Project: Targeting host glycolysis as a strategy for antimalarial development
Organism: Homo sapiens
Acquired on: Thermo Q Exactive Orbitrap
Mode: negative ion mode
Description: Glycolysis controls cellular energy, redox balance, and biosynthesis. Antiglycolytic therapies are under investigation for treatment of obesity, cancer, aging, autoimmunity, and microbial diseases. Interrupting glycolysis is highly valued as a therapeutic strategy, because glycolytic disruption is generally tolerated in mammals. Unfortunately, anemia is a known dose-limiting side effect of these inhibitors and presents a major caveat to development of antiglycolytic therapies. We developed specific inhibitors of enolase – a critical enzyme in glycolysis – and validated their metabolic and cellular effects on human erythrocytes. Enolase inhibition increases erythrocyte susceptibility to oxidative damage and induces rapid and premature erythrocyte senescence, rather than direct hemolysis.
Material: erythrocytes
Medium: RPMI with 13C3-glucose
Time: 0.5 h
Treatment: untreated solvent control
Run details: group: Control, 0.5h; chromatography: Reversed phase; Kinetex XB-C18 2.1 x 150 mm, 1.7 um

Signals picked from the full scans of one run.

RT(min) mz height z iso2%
0.06 83.023 1.3e6 - -
0.09 60.016 1.8e6 1 -
0.12 136.050 1.1e5 - -
0.13 60.016 1.4e6 - -
0.13 83.023 1.3e6 - -
0.15 60.016 1.3e6 - -
0.17 75.007 7.7e5 - -
0.17 237.974 1.0e4 - -
0.19 74.023 2.4e5 - -
0.23 60.016 1.6e6 - -
0.25 98.023 8.0e5 - -
0.27 60.016 1.7e6 - -
0.27 85.003 9.6e5 - -
0.27 75.007 8.5e5 - -
0.27 89.023 4.9e5 - -
0.27 74.023 2.8e5 - -
0.27 91.930 1.0e4 - -
0.30 60.016 1.7e6 1 -
0.34 68.013 1.4e6 - -
0.34 61.987 5.1e5 - -
0.35 83.023 1.5e6 - -
0.35 60.016 1.5e6 - -
0.35 85.003 1.0e6 - -
0.35 75.007 9.0e5 - -
0.35 98.023 8.8e5 - -
0.35 74.023 2.9e5 - -
0.35 136.050 1.1e5 - -
0.35 134.895 1.3e4 - -
0.40 116.927 1.2e6 - -
0.40 136.050 1.2e5 - -
0.40 237.973 1.2e4 - -
0.40 232.869 1.0e4 - -
0.40 198.051 9.9e3 - -
0.41 83.024 1.1e6 - -
0.43 60.016 1.6e6 1 -
0.43 74.023 2.7e5 - -
0.46 69.010 1.0e4 - -
0.53 74.023 2.8e5 - -
0.53 109.022 1.0e4 - -
0.54 68.013 1.7e6 - -
0.54 83.023 1.3e6 - -
0.54 89.023 4.8e5 - -
0.54 91.029 1.1e5 - -
0.57 61.019 1.6e4 - -
0.58 68.013 1.6e6 - -
0.58 75.007 8.6e5 - -
0.58 198.051 1.0e4 - -
0.61 68.013 1.4e6 - -
0.65 85.003 9.1e5 - -
0.65 136.050 1.1e5 - -
0.65 60.008 1.1e4 - -
0.65 264.160 1.1e4 - -
0.71 74.023 2.8e5 - -
0.72 60.016 1.9e6 1 -
0.72 68.013 1.6e6 - -
0.72 72.991 5.2e5 - -
0.72 218.958 1.0e4 - -
0.72 143.008 9.9e3 - -
0.72 115.021 9.9e3 - -
0.74 83.023 1.3e6 - -
0.74 208.061 1.1e4 - -
0.75 203.082 2.1e5 1 -
0.76 68.013 1.3e6 - -
0.79 75.007 8.1e5 - -
0.81 104.034 1.4e4 - -
0.87 85.003 9.3e5 - -
0.87 75.007 8.8e5 - -
0.87 74.023 2.9e5 - -
0.87 136.050 1.1e5 - -
0.87 237.973 1.0e4 - -
0.89 60.016 1.3e6 - -
1.00 75.007 8.2e5 - -
1.02 144.040 1.0e4 - -
1.05 235.978 5.5e4 - -
1.06 83.023 1.3e6 - -
1.06 85.003 8.5e5 - -
1.06 75.007 8.2e5 - -
1.06 89.023 4.9e5 - -
1.06 92.024 2.7e5 - -
1.06 91.029 1.1e5 - -
1.06 118.925 2.2e4 - -
1.08 60.016 1.5e6 1 -
1.08 65.997 3.2e5 - -
1.08 132.029 3.1e5 - -
1.09 611.144 1.5e5 - -
1.09 354.061 1.4e5 1 -
1.09 168.027 1.2e5 - -
1.09 338.067 4.2e4 - -
1.09 305.570 3.6e4 - -
1.09 68.013 2.2e4 - -
1.09 606.074 1.7e4 - -
1.09 613.143 1.2e4 - -
1.10 211.929 9.6e4 - -
1.10 210.931 7.0e4 - -
1.10 568.057 1.6e4 - -
1.11 134.893 7.4e6 - -
1.11 136.890 2.3e6 - -
1.11 197.807 1.2e6 - -
1.11 195.810 9.8e5 - -
1.11 96.968 8.2e5 - -
1.11 135.893 7.9e5 - -
1.11 199.804 5.8e5 - -
1.11 132.899 3.5e5 - -
1.11 137.890 2.8e5 - -
1.11 425.080 8.6e4 - -
1.11 260.089 8.2e4 - -
1.11 138.889 6.7e4 - -
1.11 300.048 6.3e4 - -
1.11 565.047 3.1e4 - -
1.12 146.045 9.6e6 1 -
1.12 195.050 8.9e6 1 -
1.12 132.029 8.2e6 1 -
1.12 163.839 1.6e6 - -
1.12 165.836 1.5e6 - -
1.12 128.034 1.4e6 1 -
1.12 92.926 1.4e6 - -
1.12 70.944 1.4e6 - -
1.12 191.055 1.1e6 - -
1.12 72.941 1.0e6 - -
1.12 165.039 1.0e6 - -
1.12 177.039 9.8e5 - -
1.12 162.841 8.3e5 - -
1.12 290.088 7.2e5 - -
1.12 164.839 7.1e5 - -
1.12 160.841 5.6e5 - -
1.12 259.022 5.6e5 1 -
1.12 162.838 5.5e5 - -
1.12 167.833 5.0e5 - -
1.12 318.076 4.8e5 - -
1.12 171.005 3.0e5 - -
1.12 166.834 3.0e5 - -
1.12 149.044 2.9e5 - -
1.12 144.868 2.9e5 - -
1.12 133.013 2.9e5 - -
1.12 236.077 2.8e5 - -
1.12 102.054 2.6e5 - -
1.12 261.028 2.2e5 - -
1.12 99.924 2.1e5 - -
1.12 267.072 2.0e5 - -
1.12 305.069 2.0e5 - -
1.12 203.066 1.9e5 - -
1.12 115.002 1.6e5 - -
1.12 262.032 1.6e5 - -
1.12 147.029 1.6e5 - -
1.12 193.034 1.5e5 - -
1.12 261.038 1.4e5 - -
1.12 152.045 1.4e5 - -
1.12 209.066 1.3e5 - -
1.12 168.831 1.2e5 - -
1.12 250.093 1.2e5 - -
1.12 272.089 1.1e5 - -
1.12 229.011 1.0e5 - -
1.12 171.040 8.7e4 - -
1.12 247.093 8.3e4 - -
1.12 233.077 6.3e4 - -
1.12 189.051 4.9e4 - -
1.12 275.054 4.7e4 - -
1.12 180.040 4.0e4 - -
1.13 78.957 1.0e6 - -
1.13 104.033 4.9e5 - -
1.13 154.927 4.4e5 - -
1.13 204.004 2.5e5 - -
1.13 200.932 2.5e5 - -
1.13 189.988 2.1e5 - -
1.13 88.986 1.8e5 - -
1.13 202.929 1.3e5 - -
1.13 191.985 7.6e4 - -
1.13 206.001 7.3e4 - -
1.15 94.923 1.1e7 - -
1.15 96.921 1.9e6 - -
1.15 150.885 1.0e6 - -
1.15 152.882 9.8e5 - -
1.15 131.045 6.0e5 - -
1.15 347.040 1.4e5 - -
1.15 158.081 5.2e4 - -
1.16 108.900 6.7e6 - -
1.16 110.897 4.4e6 - -
1.16 102.955 3.9e6 - -
1.16 104.952 1.4e6 - -
1.16 146.982 8.6e5 - -
1.16 112.894 5.6e5 - -
1.16 203.020 5.0e5 - -
1.17 218.042 9.5e6 1 33
1.17 215.032 8.6e6 1 32
1.17 116.971 5.8e6 1 30
1.17 145.061 3.1e6 1 -
1.17 132.945 2.8e6 1 32
1.17 112.984 1.5e6 - -
1.17 118.929 1.5e6 - -
1.17 119.033 7.8e5 - -
1.17 128.958 6.0e5 - -
1.17 272.098 5.9e5 - -
1.17 124.006 5.6e5 - -
1.17 269.088 5.6e5 - -
1.17 120.926 5.0e5 - -
1.17 216.027 4.2e5 - -
1.17 157.011 4.2e5 - -
1.17 298.911 2.8e5 - -
1.17 288.882 2.3e5 - -
1.17 213.049 2.1e5 - -
1.17 282.937 2.1e5 - -
1.17 198.975 2.1e5 - -
1.17 380.914 2.0e5 - -
1.17 274.866 1.8e5 - -
1.17 290.879 1.8e5 - -
1.17 272.908 1.8e5 - -
1.17 218.994 1.6e5 - -
1.17 372.882 1.6e5 - -
1.17 370.885 1.5e5 - -
1.17 292.966 1.5e5 - -
1.17 184.959 1.4e5 - -
1.17 304.856 1.4e5 - -
1.17 314.885 1.2e5 - -
1.17 284.895 1.2e5 - -
1.17 300.908 1.2e5 - -
1.17 354.911 1.0e5 - -
1.17 186.037 1.0e5 - -
1.17 174.087 9.2e4 - -
1.17 216.907 9.1e4 - -
1.17 210.962 8.5e4 - -
1.18 237.091 9.9e7 1 4
1.18 182.065 9.9e6 1 -
1.18 179.055 9.2e6 1 -
1.18 127.000 6.3e6 1 -
1.18 319.094 5.9e6 1 4
1.18 61.987 4.6e6 - -
1.18 311.024 3.3e6 1 43
1.18 142.974 3.0e6 1 8
1.18 87.007 2.8e6 - -
1.18 306.076 2.5e6 1 -
1.18 295.050 2.2e6 - -
1.18 71.012 2.2e6 1 4
1.18 92.033 2.2e6 - -
1.18 321.053 2.0e6 1 8
1.18 235.075 1.9e6 - -
1.18 164.054 1.8e6 - -
1.18 305.079 1.7e6 - -
1.18 242.087 1.6e6 - -
1.18 161.044 1.6e6 1 -
1.18 239.077 1.5e6 1 -
1.18 228.071 1.3e6 - -
1.18 113.023 1.2e6 - -
1.18 101.023 1.2e6 - -
1.18 225.061 1.2e6 - -
1.18 116.033 1.2e6 - -
1.18 120.037 1.2e6 - -
1.18 74.022 8.8e5 - -
1.18 143.034 8.7e5 - -
1.18 102.026 8.0e5 - -
1.18 297.047 7.1e5 - -
1.18 122.974 6.9e5 - -
1.18 420.165 6.8e5 - -
1.18 417.155 6.1e5 - -
1.18 238.089 5.9e5 - -
1.18 171.026 5.8e5 - -
1.18 180.049 4.9e5 - -
1.18 90.017 4.9e5 - -
1.18 497.172 4.8e5 - -
1.18 401.097 4.3e5 - -
1.18 209.004 4.3e5 - -
1.18 393.027 4.2e5 - -
1.18 224.978 4.1e5 - -
1.18 131.034 3.7e5 - -
1.18 344.032 3.7e5 - -
1.18 122.044 3.5e5 - -
1.18 403.056 3.5e5 - -
1.18 213.016 3.4e5 - -
1.18 340.064 3.3e5 - -
1.18 74.023 3.3e5 - -
1.18 328.058 3.2e5 - -
1.18 118.049 3.2e5 - -
1.18 362.129 3.2e5 - -
1.18 312.926 3.2e5 - -
1.18 227.064 3.2e5 - -
1.18 306.981 3.0e5 - -
1.18 491.004 3.0e5 - -
1.18 79.955 3.0e5 - -
1.18 296.952 3.0e5 - -
1.18 322.955 3.0e5 - -
1.18 409.001 3.0e5 - -
1.18 501.032 2.7e5 - -
1.18 149.044 2.5e5 - -
1.18 181.070 2.4e5 - -
1.18 130.049 2.4e5 - -
1.18 134.044 2.2e5 - -
1.18 404.958 2.2e5 - -
1.18 328.900 2.1e5 - -
1.18 85.028 1.9e5 - -
1.18 291.007 1.8e5 - -
1.18 151.051 1.8e5 - -
1.18 420.932 1.8e5 - -
1.18 136.050 1.8e5 - -
1.18 410.998 1.7e5 - -
1.18 475.030 1.7e5 - -
1.18 506.978 1.7e5 - -
1.18 129.018 1.6e5 - -
1.18 485.059 1.6e5 - -
1.18 187.000 1.6e5 - -
1.18 387.082 1.6e5 - -
1.18 162.039 1.6e5 - -
1.18 115.030 1.5e5 - -
1.18 240.952 1.5e5 - -
1.18 493.000 1.4e5 - -
1.18 395.024 1.4e5 - -
1.18 156.026 1.4e5 - -
1.18 573.006 1.3e5 - -
1.18 377.053 1.3e5 - -
1.18 476.988 1.3e5 - -
1.18 328.135 1.2e5 - -
1.18 243.038 1.1e5 - -
1.18 134.035 1.1e5 - -
1.18 330.898 1.1e5 - -
1.18 349.105 1.0e5 - -
1.18 379.011 1.0e5 - -
1.18 141.010 1.0e5 - -
1.18 482.934 9.2e4 - -
1.18 148.050 8.4e4 - -
1.18 484.930 8.1e4 - -
1.18 315.018 7.5e4 - -
1.18 60.018 7.2e4 - -
1.19 89.023 1.2e7 1 1
1.19 335.068 6.3e6 1 10
1.19 88.039 1.4e6 - -
1.19 79.956 1.0e6 - -
1.19 417.071 9.8e5 - -
1.19 513.145 8.8e5 - -
1.19 515.048 5.1e5 - -
1.19 433.045 4.8e5 - -
1.19 499.074 3.5e5 - -
1.19 212.064 3.3e5 - -
1.19 61.019 3.1e5 - -
1.19 337.054 2.5e5 - -
1.19 338.929 1.9e5 - -
1.19 419.029 1.8e5 - -
1.19 613.025 1.5e5 - -
1.19 346.056 1.3e5 - -
1.19 188.020 1.1e5 - -
1.19 571.104 7.7e4 - -
1.19 259.073 6.2e4 - -
1.20 63.961 4.8e6 - -
1.20 114.055 1.2e6 - -
1.20 160.988 5.1e5 1 -
1.20 220.082 1.3e5 - -
1.21 130.086 1.4e7 1 -
1.21 116.070 3.4e6 - -
1.21 180.066 1.7e6 - -
1.21 212.090 1.3e6 - -
1.21 138.055 1.1e6 - -
1.21 198.074 1.0e6 - -
1.21 148.042 9.0e5 - -
1.21 228.064 6.8e5 - -
1.21 214.048 5.1e5 - -
1.21 313.161 4.9e5 - -
1.21 256.059 2.9e5 - -
1.21 174.029 2.8e5 - -
1.21 132.011 2.8e5 - -
1.21 125.016 2.5e5 - -
1.21 454.238 2.3e5 - -
1.21 178.050 1.8e5 - -
1.21 247.037 4.2e4 - -
1.22 60.016 5.3e6 - -
1.22 374.245 2.0e6 1 3
1.22 94.923 2.0e6 - -
1.22 110.897 1.4e6 - -
1.22 420.250 1.1e6 1 -
1.22 434.266 9.7e5 1 -
1.22 188.045 7.9e5 - -
1.22 410.221 7.2e5 1 38
1.22 204.019 5.1e5 - -
1.22 310.151 4.2e5 - -
1.22 353.049 4.0e5 1 -
1.22 612.343 3.5e5 1 -
1.22 96.921 3.1e5 - -
1.22 464.276 3.0e5 - -
1.22 190.042 2.6e5 - -
1.22 134.046 2.6e5 - -
1.22 368.982 2.6e5 - -
1.22 384.957 2.4e5 - -
1.22 275.054 2.0e5 - -
1.22 299.099 2.0e5 - -
1.22 370.979 1.9e5 - -
1.22 296.053 1.7e5 - -
1.22 386.954 1.6e5 - -
1.22 316.723 1.4e5 - -
1.22 444.912 1.2e5 - -
1.22 285.083 1.2e5 - -
1.22 442.915 1.1e5 - -
1.22 242.790 1.1e5 - -
1.22 168.857 1.0e5 - -
1.22 166.050 9.9e4 - -
1.22 211.127 9.9e4 - -
1.22 144.044 8.7e4 - -
1.22 168.988 8.3e4 - -
1.22 460.886 8.1e4 - -
1.22 353.009 8.0e4 - -
1.22 207.050 7.1e4 - -
1.22 373.024 7.0e4 - -
1.22 428.938 6.6e4 - -
1.22 148.979 6.2e4 - -
1.22 222.120 6.0e4 - -
